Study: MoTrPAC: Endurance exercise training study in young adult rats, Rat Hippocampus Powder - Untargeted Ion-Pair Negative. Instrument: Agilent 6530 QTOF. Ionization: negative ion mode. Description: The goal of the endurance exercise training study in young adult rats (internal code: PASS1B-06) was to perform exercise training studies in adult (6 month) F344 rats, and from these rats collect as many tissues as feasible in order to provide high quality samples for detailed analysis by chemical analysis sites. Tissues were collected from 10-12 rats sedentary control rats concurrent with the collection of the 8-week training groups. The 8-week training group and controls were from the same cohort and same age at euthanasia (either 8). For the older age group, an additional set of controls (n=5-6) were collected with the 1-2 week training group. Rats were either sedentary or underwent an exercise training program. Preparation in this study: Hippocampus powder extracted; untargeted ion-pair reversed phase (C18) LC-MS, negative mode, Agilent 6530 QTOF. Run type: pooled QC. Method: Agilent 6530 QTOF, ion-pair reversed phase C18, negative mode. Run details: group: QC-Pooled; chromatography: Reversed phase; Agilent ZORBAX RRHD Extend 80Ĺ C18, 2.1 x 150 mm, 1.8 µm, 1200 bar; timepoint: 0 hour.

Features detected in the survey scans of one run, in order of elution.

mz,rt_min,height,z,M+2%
59.015,0.32,4.4e3,-,-
310.202,0.32,2.4e3,-,-
514.957,0.43,1.6e3,-,-
534.916,0.43,1.3e3,-,-
556.969,0.45,2.1e3,-,-
550.887,0.45,1.4e3,-,-
416.981,0.47,1.4e3,-,-
574.948,0.50,1.6e3,-,-
616.926,0.57,1.4e3,-,-
576.938,0.57,1.4e3,-,-
534.923,0.58,1.3e3,-,-
476.964,0.62,1.3e3,-,-
510.935,0.73,1.4e3,-,-
600.956,0.73,1.2e3,-,-
416.979,0.77,1.7e3,-,-
574.952,0.78,1.3e3,-,-
638.965,0.83,1.2e3,-,-
638.956,0.90,1.2e3,-,-
158.939,0.92,2.0e3,-,-
1037.930,0.97,2.1e3,-,-
620.996,1.00,4.8e3,-,-
538.993,1.00,2.4e3,-,-
738.955,1.03,2.4e3,-,-
283.048,1.08,5.0e3,-,-
1132.949,1.08,4.4e3,-,-
365.056,1.08,3.9e3,-,-
397.006,1.08,3.7e3,-,-
661.002,1.08,3.2e3,-,-
968.939,1.08,2.6e3,-,-
1052.936,1.08,2.6e3,-,-
685.082,1.08,1.8e3,-,-
381.031,1.10,4.5e3,-,-
940.868,1.10,3.8e3,-,-
1091.035,1.10,3.3e3,-,-
465.039,1.10,3.1e3,-,-
1065.450,1.10,3.1e3,1,-
950.914,1.10,2.1e3,-,-
1023.940,1.12,5.3e3,-,-
405.027,1.12,5.0e3,-,-
1180.934,1.12,4.8e3,-,-
1129.917,1.12,4.7e3,-,-
982.942,1.12,4.5e3,1,-
1107.453,1.12,4.4e3,2,-
1123.432,1.12,4.1e3,1,-
1015.958,1.12,3.8e3,-,-
731.059,1.12,3.6e3,-,-
1179.949,1.12,3.6e3,-,-
1155.438,1.12,3.6e3,-,-
1131.971,1.12,3.4e3,-,-
966.966,1.12,3.3e3,1,-
1171.421,1.12,3.2e3,-,-
1077.937,1.12,3.0e3,-,-
1147.448,1.12,2.9e3,2,-
520.985,1.12,2.8e3,-,-
925.952,1.12,2.7e3,-,-
536.958,1.12,2.5e3,-,-
487.035,1.12,2.4e3,-,-
1090.451,1.12,2.3e3,1,-
227.115,1.12,2.2e3,-,-
1011.027,1.12,2.2e3,-,-
1139.466,1.12,2.2e3,-,-
241.010,1.12,2.2e3,-,-
844.884,1.13,5.3e3,-,-
1048.902,1.13,5.3e3,-,-
1162.928,1.13,5.0e3,2,-
863.995,1.13,5.0e3,1,-
1031.932,1.13,5.0e3,-,-
1098.960,1.13,4.9e3,1,-
254.985,1.13,4.8e3,-,-
1074.435,1.13,4.7e3,1,-
1026.008,1.13,4.6e3,-,-
1108.889,1.13,4.3e3,-,-
1156.443,1.13,4.2e3,1,-
1197.447,1.13,4.2e3,2,-
928.894,1.13,4.2e3,-,-
1178.911,1.13,4.0e3,-,-
1189.018,1.13,4.0e3,-,-
1097.961,1.13,3.9e3,-,-
354.967,1.13,3.8e3,-,-
1048.968,1.13,3.6e3,1,-
1025.444,1.13,3.4e3,2,-
1122.429,1.13,3.2e3,-,-
928.028,1.13,3.2e3,-,-
1196.450,1.13,3.2e3,-,-
159.001,1.13,3.1e3,-,-
1096.909,1.13,3.0e3,-,-
1081.429,1.13,3.0e3,1,-
1131.417,1.13,3.0e3,2,-
1173.433,1.13,3.0e3,-,-
1109.010,1.13,2.9e3,-,-
1082.978,1.13,2.8e3,-,-
551.068,1.13,2.6e3,-,-
813.063,1.13,2.6e3,-,-
1179.413,1.13,2.6e3,-,-
1181.971,1.13,2.4e3,-,-
569.044,1.13,2.4e3,-,-
1032.434,1.13,2.3e3,-,-
437.980,1.13,1.9e3,-,-
717.031,1.13,1.9e3,-,-
1188.438,1.15,2.6e3,1,-
993.037,1.17,3.0e3,-,-
316.117,1.23,4.0e3,-,-
242.080,1.23,3.4e3,-,-
278.982,1.23,2.8e3,-,-
573.219,1.23,1.8e3,-,-
792.245,1.25,5.3e3,-,-
286.978,1.25,3.3e3,-,-
459.141,1.25,3.2e3,-,-
271.004,1.25,2.6e3,-,-
537.006,1.25,1.6e3,-,-
1097.225,1.26,3.9e3,-,-
596.163,1.26,2.4e3,-,-
591.091,1.26,2.1e3,-,-
466.124,1.28,3.3e3,-,-
364.092,1.28,3.1e3,-,-
727.233,1.28,2.3e3,-,-
394.104,1.28,1.6e3,-,-
993.305,1.28,1.4e3,-,-
726.217,1.30,3.4e3,-,-
831.257,1.30,1.4e3,-,-
601.203,1.31,4.2e3,-,-
1041.494,1.33,5.3e3,1,-
1073.395,1.33,3.8e3,1,-
1173.062,1.33,2.4e3,-,-
407.201,1.33,2.2e3,-,-
276.132,1.33,1.8e3,-,-
628.175,1.33,1.6e3,-,-
686.236,1.33,1.4e3,-,-
837.311,1.33,1.1e3,-,-
1079.450,1.35,3.3e3,1,-
277.059,1.35,2.5e3,-,-
670.267,1.35,1.7e3,-,-
634.232,1.35,1.7e3,-,-
1063.475,1.35,1.6e3,-,-
676.323,1.35,1.4e3,-,-
1045.010,1.36,4.5e3,1,-
472.178,1.36,2.9e3,-,-
283.114,1.36,2.7e3,-,-
796.283,1.36,2.1e3,-,-
539.198,1.36,1.6e3,-,-
545.253,1.36,1.3e3,-,-
487.178,1.36,1.3e3,-,-
448.094,1.40,3.1e3,-,-
173.094,1.40,2.2e3,-,-
265.027,1.40,2.0e3,-,-
482.129,1.40,1.5e3,-,-
778.233,1.41,5.4e3,1,-
506.144,1.41,3.7e3,-,-
835.160,1.41,3.5e3,-,-
1159.243,1.41,3.0e3,-,-
242.080,1.41,3.0e3,-,-
617.150,1.41,2.8e3,-,-
1102.316,1.41,2.3e3,-,-
889.237,1.41,2.1e3,1,-
689.209,1.41,1.9e3,1,-
633.122,1.41,1.8e3,-,-
774.139,1.41,1.7e3,-,-
196.028,1.41,1.4e3,-,-
1098.220,1.41,1.3e3,-,-
716.121,1.41,1.2e3,-,-
1018.224,1.43,4.7e3,-,-
422.050,1.43,3.8e3,-,-
1060.271,1.43,3.8e3,-,-
899.189,1.43,3.3e3,-,-
1040.205,1.43,3.2e3,1,-
694.140,1.43,3.2e3,-,-
758.167,1.43,2.6e3,-,-
971.250,1.43,2.4e3,1,-
941.234,1.43,2.3e3,-,-
1181.223,1.43,2.2e3,1,-
383.097,1.43,2.2e3,-,-
915.159,1.43,2.1e3,-,-
830.229,1.43,2.0e3,-,-
566.162,1.43,1.7e3,-,-
998.157,1.43,1.7e3,-,-
1056.179,1.43,1.6e3,-,-
857.137,1.43,1.6e3,-,-
1030.254,1.43,1.6e3,-,-
425.146,1.43,1.4e3,-,-
299.138,1.43,1.3e3,-,-
1139.174,1.43,1.2e3,-,-
800.216,1.43,1.2e3,-,-
957.204,1.43,1.2e3,-,-
1070.220,1.45,5.2e3,-,-
704.088,1.45,4.2e3,-,-
1169.191,1.45,3.6e3,-,-
746.135,1.45,3.5e3,-,-
116.072,1.45,3.3e3,-,-
784.089,1.45,3.2e3,-,-
460.005,1.45,3.1e3,-,-
1112.266,1.45,2.1e3,-,-
1134.248,1.45,1.6e3,-,-
943.074,1.45,1.6e3,-,-
59.015,1.45,1.5e3,-,-
1197.189,1.45,1.4e3,-,-
982.992,1.45,1.4e3,-,-
173.009,1.45,1.4e3,-,-
1078.159,1.45,1.4e3,-,-
627.098,1.46,4.8e3,1,-
303.013,1.46,4.6e3,-,-
